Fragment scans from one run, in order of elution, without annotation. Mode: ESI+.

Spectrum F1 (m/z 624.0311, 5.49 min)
tall [20-100%]:
622.029
medium [5-20%]:
540.006 477.988 558.016
short [0-5%]:
393.967 624.035 475.991 415.970 413.975 455.986 289.943 331.953 291.939 541.010 351.961 457.981 287.949 466.228 245.938 168.002 246.923 467.241 290.928 129.100 542.005 352.946 478.991 416.966 373.963 622.182

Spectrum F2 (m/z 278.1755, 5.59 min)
tall [20-100%]:
168.137 278.179 123.043 112.075 234.128 149.060 131.049 249.151 193.084
medium [5-20%]:
260.162 147.080 103.053 133.063 169.141 149.021 150.061 140.107 186.124 136.930 113.078 132.052 156.138 235.126 119.087 220.118 147.040 209.037 87.877 150.963 161.101 108.053 129.069 214.958 98.007 155.984 138.030

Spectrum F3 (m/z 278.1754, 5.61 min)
tall [20-100%]:
234.126 168.138 149.059 112.076 131.049 193.086 123.044 147.080
medium [5-20%]:
186.126 105.070 235.131 260.165 150.063 159.120 262.161 103.050 249.152 131.024 191.085 263.161 165.089 198.102 133.103 180.922 205.095 173.062 107.047 83.956 156.081 160.875 165.001 184.093 200.065 238.046 143.087 162.103

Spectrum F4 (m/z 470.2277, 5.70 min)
tall [20-100%]:
345.144 346.146
medium [5-20%]:
180.105 224.112 147.082 258.998 377.009 169.173 353.155 468.173 164.029 164.141 175.143 184.012 235.153 285.116 422.005 394.884 150.075 324.095 207.053 228.182 327.133 407.140 265.173 146.064 350.710 374.135 133.112 190.053 264.121 334.116 337.010 152.072 227.175 289.846

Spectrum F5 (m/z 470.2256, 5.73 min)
tall [20-100%]:
345.145 346.145 281.129 347.137 345.210
medium [5-20%]:
213.164 150.939 246.098 119.054 267.236 323.119 208.112 343.239 149.110 327.845 362.996 158.096 163.076 172.896 243.076 310.222 327.931 217.035 175.098 206.996 255.132 319.193 172.047 192.916 275.161 127.042 155.087 470.229 178.091 179.116 180.100

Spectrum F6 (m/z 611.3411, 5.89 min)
tall [20-100%]:
180.102 303.170
medium [5-20%]:
304.171 181.105 287.141 303.254 124.075 201.121 182.077 305.178 387.181 529.270 182.104 347.151 484.292 167.176 486.262 103.057 484.244 363.129 246.111
short [0-5%]:
390.151 486.192 145.058 203.091 323.204 154.029 576.302 347.146 185.085 96.082 132.101 344.197 186.097 230.153 271.113

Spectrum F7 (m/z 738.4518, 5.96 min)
tall [20-100%]:
364.171 346.160 738.452 275.122 328.151
medium [5-20%]:
365.174 177.101 276.126 357.280 347.163 221.089 151.083 146.077 257.111 213.124 195.075 721.436 247.166 231.132 284.163 240.099 199.109 135.091
short [0-5%]:
107.082 120.081 195.110 720.442 414.982 136.075 309.182 310.140 722.441 165.054 301.152 302.169 303.117

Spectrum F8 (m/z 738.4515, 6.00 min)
tall [20-100%]:
364.171 346.158 275.123 738.453 195.074 328.147 347.166 346.217 239.098 177.103 293.133 411.173 250.144 181.105
medium [5-20%]:
321.257 303.123 231.128 339.264 357.275 247.172 365.169 97.012 533.600 101.065 106.065 516.231 602.763 439.738 285.105 385.153 289.151 407.268 555.713 629.882 181.042 301.214

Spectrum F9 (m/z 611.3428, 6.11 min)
tall [20-100%]:
180.102 303.171
medium [5-20%]:
181.105 424.127 486.260 305.186 124.075 147.117 452.150 393.153 307.195 182.078 303.063 164.072 255.209 519.756 180.068 227.067
short [0-5%]:
102.068 470.046 303.029 270.077 430.100 107.911 174.090 266.944 111.081 119.082 325.654 226.116 287.135 484.252 125.080 138.087 390.065 114.091

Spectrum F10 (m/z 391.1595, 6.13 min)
tall [20-100%]:
201.046 203.043 166.077 202.049
medium [5-20%]:
165.070 371.255 353.246 204.046
short [0-5%]:
335.237 245.154 229.156 227.142 167.081 159.117 199.147 147.114 185.132 157.100 259.166 145.099 197.131 372.261 241.158 354.250 193.074 183.081 173.131 143.085 243.174 191.141 230.163 133.101 163.112 237.162 105.070 211.149

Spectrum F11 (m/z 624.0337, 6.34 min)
tall [20-100%]:
622.030
medium [5-20%]:
540.006
short [0-5%]:
477.988 475.994 558.017 393.974 455.988 541.010 413.977 415.972 289.939 331.953 624.037 329.958 373.960 351.959 457.981 353.954 291.942 391.974 290.927

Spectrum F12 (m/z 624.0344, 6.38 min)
tall [20-100%]:
622.029
medium [5-20%]:
540.007 477.987
short [0-5%]:
558.015 393.970 624.032 455.987 475.992 331.953 541.010 413.978 289.943 415.975 373.965 351.957 333.950 353.956 247.930 352.945 133.083

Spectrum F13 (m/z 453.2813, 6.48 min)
tall [20-100%]:
453.280
medium [5-20%]:
375.249 415.315 273.094 351.251 450.325 451.336 128.081 147.115 171.115 177.103 295.162 247.132 328.072 133.064 119.086 251.172 319.115 381.328 309.261 311.105 409.176 381.973 98.975 167.057 108.084 134.098 275.095 185.028 204.771 225.059 286.125 314.177 106.986 138.093 196.112

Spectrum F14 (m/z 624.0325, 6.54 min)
tall [20-100%]:
622.029
medium [5-20%]:
540.006 393.970
short [0-5%]:
558.016 477.989 475.994 624.036 413.974 455.988 269.938 351.958 415.972 541.009 331.953 291.938 373.962 559.021 290.926 457.981 125.993 333.946 353.958 414.969

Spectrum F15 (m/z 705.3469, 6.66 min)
tall [20-100%]:
580.259 705.340 582.281 455.181 578.265 579.253 581.260 137.058 593.335 299.138 292.118 522.278 290.103 487.271 594.334
medium [5-20%]:
384.989 507.038 453.163 605.405 527.195 363.072 221.178 311.123 457.204 99.082 211.140 295.221 689.346 134.027 321.192 594.766 288.133 456.190 461.204 631.809 148.022

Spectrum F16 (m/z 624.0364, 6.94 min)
tall [20-100%]:
622.029
medium [5-20%]:
540.005 477.990 558.015
short [0-5%]:
393.971 475.993 455.988 413.973 415.969 331.951 624.036 541.008 289.941 351.957 352.942 274.928 291.939 395.966 167.997 333.949

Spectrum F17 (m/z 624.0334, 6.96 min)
tall [20-100%]:
622.029
medium [5-20%]:
540.005 477.989
short [0-5%]:
393.970 558.015 475.993 455.989 413.978 624.031 331.954 289.940 541.009 415.972 351.958 373.966 287.945 457.982 310.990 311.945

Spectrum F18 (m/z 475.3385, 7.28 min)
tall [20-100%]:
475.338
medium [5-20%]:
373.789 337.205 339.115 174.142 441.239 243.132 437.296 331.096 136.932 120.081 212.086 271.107 446.369 207.182 459.295 110.071 216.204 337.091 473.293 346.913 352.231 436.307 159.005 213.820 159.095 206.207 232.075 235.052 339.159 339.220 171.110 228.098 273.222 347.027 363.185

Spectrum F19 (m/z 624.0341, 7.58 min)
tall [20-100%]:
622.029
medium [5-20%]:
540.006 475.991 477.988 558.016
short [0-5%]:
393.971 624.032 455.987 622.129 541.006 413.977 415.975 351.958 331.953 289.945 478.990 395.966 476.993 287.947 457.982 245.938 267.937 411.978 274.932

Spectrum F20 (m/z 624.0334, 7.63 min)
tall [20-100%]:
622.029
medium [5-20%]:
540.004 455.986
short [0-5%]:
477.988 475.994 289.942 393.970 558.014 413.976 624.032 415.972 541.015 329.954 351.960 353.954 373.964 287.948 457.981 248.982 125.989 331.953 274.930 333.951 246.920 411.977

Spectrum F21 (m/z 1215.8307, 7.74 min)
tall [20-100%]:
823.537 824.542
medium [5-20%]:
825.544
short [0-5%]:
805.530 826.553 821.516 806.533 822.518 841.542 431.244 827.531 825.699 413.235 415.285 824.828 828.226 467.268 169.075 1215.822 826.661 822.157 439.662 788.507 328.173 204.089 747.188

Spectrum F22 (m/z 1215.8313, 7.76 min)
tall [20-100%]:
823.538 824.541
medium [5-20%]:
825.539 821.523 822.529
short [0-5%]:
819.526 1215.819 805.531 806.532 885.916 826.547 827.526 447.243 841.538 627.385 825.333 964.486 602.240 822.614 824.698 821.348 282.141 342.087 357.311 626.907 328.118 429.228 433.179 138.058 467.274 809.049 1113.557 1166.556 967.044 149.134 266.122

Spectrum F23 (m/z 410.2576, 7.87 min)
tall [20-100%]:
357.276 309.258 355.264 145.100 149.130 337.250 161.133 177.169 147.114 205.120 401.252 392.262 339.043 373.278 351.256 121.102 182.071 187.151 261.180 311.115 339.217 136.933 232.124 234.194 110.075 114.969 294.123 322.133 256.917 278.093 353.142 123.114 131.086 209.100 337.321 374.293

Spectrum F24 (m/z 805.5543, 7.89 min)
tall [20-100%]:
413.264 414.267 415.277
medium [5-20%]:
431.271 416.287 415.356
short [0-5%]:
450.262 169.034 394.292 536.170 423.779 523.301 309.269 626.176 551.816 549.787 320.260 483.173 598.787 718.349 273.084 351.020 513.169 187.107 351.165 416.336 625.331 123.041 369.157 399.313 136.076 317.909 416.888 461.347 247.166 357.954

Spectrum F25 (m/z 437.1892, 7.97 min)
tall [20-100%]:
437.195
medium [5-20%]:
265.148 98.975 323.193 377.270 247.134 133.106 131.084 342.205 356.789 225.100 257.114 283.158 299.148 377.167 213.074 306.018 136.120 165.057 395.319 199.147 231.107 331.225 435.277 147.064 140.079 392.180 408.286 169.098 239.995 243.068 358.315 241.197 262.107 285.981 398.245

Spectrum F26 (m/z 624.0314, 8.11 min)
tall [20-100%]:
622.029
medium [5-20%]:
540.005 477.989 558.014
short [0-5%]:
475.997 393.967 624.032 331.951 415.971 455.987 413.976 457.982 351.963 541.008 289.943 269.938 353.952 287.946 311.949 247.931 349.964 208.965 245.934 290.926 391.966 540.113 291.937 329.957 274.934

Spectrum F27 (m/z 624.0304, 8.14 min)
tall [20-100%]:
622.029 540.005
medium [5-20%]:
477.989 558.017 393.973
short [0-5%]:
413.976 475.993 289.940 624.036 415.969 455.987 351.959 373.961 331.955 541.006 333.945 559.020 186.966 287.948 152.975 290.926 212.913 622.157 329.959 204.974 352.944 353.953 395.963 311.945 125.990

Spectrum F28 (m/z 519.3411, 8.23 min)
tall [20-100%]:
141.066 519.341
medium [5-20%]:
417.311 142.068 103.040 263.067 501.327 459.316 418.312 517.351 382.365 417.217 487.284 431.254
short [0-5%]:
451.260 106.073 450.186 119.087 95.050 181.037 449.256 135.117 260.161 235.113 311.172 124.119 231.074 113.058 193.018 456.076 146.109 155.076 338.183 342.216 351.910 454.880

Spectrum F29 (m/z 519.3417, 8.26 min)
tall [20-100%]:
141.065 519.341
medium [5-20%]:
417.306 431.242 142.068 418.307 317.204 517.302 341.227 517.377 119.083 189.188 277.858 494.374 517.349
short [0-5%]:
122.849 357.186 367.677 467.267 113.057 180.083 293.138 308.157 411.201 106.077 143.142 516.348 135.080 236.915 303.187 434.145 463.287 475.318 115.061 148.093 506.262

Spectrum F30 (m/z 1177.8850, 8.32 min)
tall [20-100%]:
357.280 358.282 375.289
medium [5-20%]:
785.593 339.268 786.596 376.292
short [0-5%]:
359.285 767.580 393.299 340.271 787.597 768.585

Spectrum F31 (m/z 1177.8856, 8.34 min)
tall [20-100%]:
357.280 358.282
medium [5-20%]:
375.289 785.592
short [0-5%]:
339.267 376.292 786.594 359.284 767.581 340.270 393.299 787.596

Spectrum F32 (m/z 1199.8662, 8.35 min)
tall [20-100%]:
415.282 416.285
medium [5-20%]:
807.574 433.292 808.577
short [0-5%]:
417.288 434.294 809.577

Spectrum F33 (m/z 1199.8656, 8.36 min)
tall [20-100%]:
415.282 416.284
medium [5-20%]:
807.573 433.291 808.577
short [0-5%]:
417.287 434.295 809.578 413.266

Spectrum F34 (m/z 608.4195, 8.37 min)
tall [20-100%]:
357.278 449.257 358.282 431.245
medium [5-20%]:
467.270 432.245 275.199 450.258 413.235 215.180 175.146 195.137 135.116 447.237 359.278 243.212 339.264 451.263 402.259 247.171 163.145 221.155 149.129 191.142
short [0-5%]:
109.098 164.149 222.159 207.137 429.233 249.187 414.232 147.117 189.159 201.163 301.215 341.275

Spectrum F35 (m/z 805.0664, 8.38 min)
tall [20-100%]:
415.281 413.266
medium [5-20%]:
416.284 357.278 433.290 414.269 358.281
short [0-5%]:
608.418 608.920 431.246 609.417 449.255 417.284 412.272 434.293 411.266 412.773

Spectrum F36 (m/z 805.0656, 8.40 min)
tall [20-100%]:
415.281 413.265
medium [5-20%]:
416.285 357.278 433.291
short [0-5%]:
414.268 358.282 449.252 434.295 608.421 339.271 608.923 412.272 417.287 599.418 609.423 431.244

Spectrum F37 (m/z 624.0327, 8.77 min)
tall [20-100%]:
622.029
medium [5-20%]:
540.004 558.019 477.988 475.990
short [0-5%]:
624.031 331.954 393.972 415.971 541.011 373.961 289.942 413.976 455.988 311.949 351.959 285.952 269.934 622.174 291.942 287.952 353.958 457.979 333.948 494.004 395.969 229.921 352.956 290.011 309.953 292.921 559.073

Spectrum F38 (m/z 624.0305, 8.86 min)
tall [20-100%]:
622.030
medium [5-20%]:
540.007
short [0-5%]:
393.970 558.014 477.990 413.974 455.986 541.007 475.992 624.036 289.940 331.954 290.928 351.959 373.959 415.973 245.932 353.953 274.937 311.950 185.948 291.933

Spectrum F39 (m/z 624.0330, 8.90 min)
tall [20-100%]:
622.029
medium [5-20%]:
540.006 477.988 558.015
short [0-5%]:
624.033 393.971 415.976 331.953 413.974 455.985 475.992 541.006 289.942 311.947 309.951 125.990 287.950 353.959 333.950 291.943 395.964 269.936 267.938 329.956 354.944 247.934 457.988 243.939 349.963 292.923 478.983 622.411 103.988

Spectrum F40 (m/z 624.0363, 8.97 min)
tall [20-100%]:
622.029
medium [5-20%]:
540.006 558.018
short [0-5%]:
477.992 475.996 393.970 455.987 624.033 413.977 331.950 415.972 457.982 351.958 478.984 541.016 290.927 373.969 289.943 229.920 311.943 371.974 274.935 203.987

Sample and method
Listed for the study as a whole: Homo sapiens, Rattus norvegicus
Acquired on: maXis
Preparation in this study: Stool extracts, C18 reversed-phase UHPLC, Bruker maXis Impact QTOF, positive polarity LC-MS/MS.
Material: stool
Method: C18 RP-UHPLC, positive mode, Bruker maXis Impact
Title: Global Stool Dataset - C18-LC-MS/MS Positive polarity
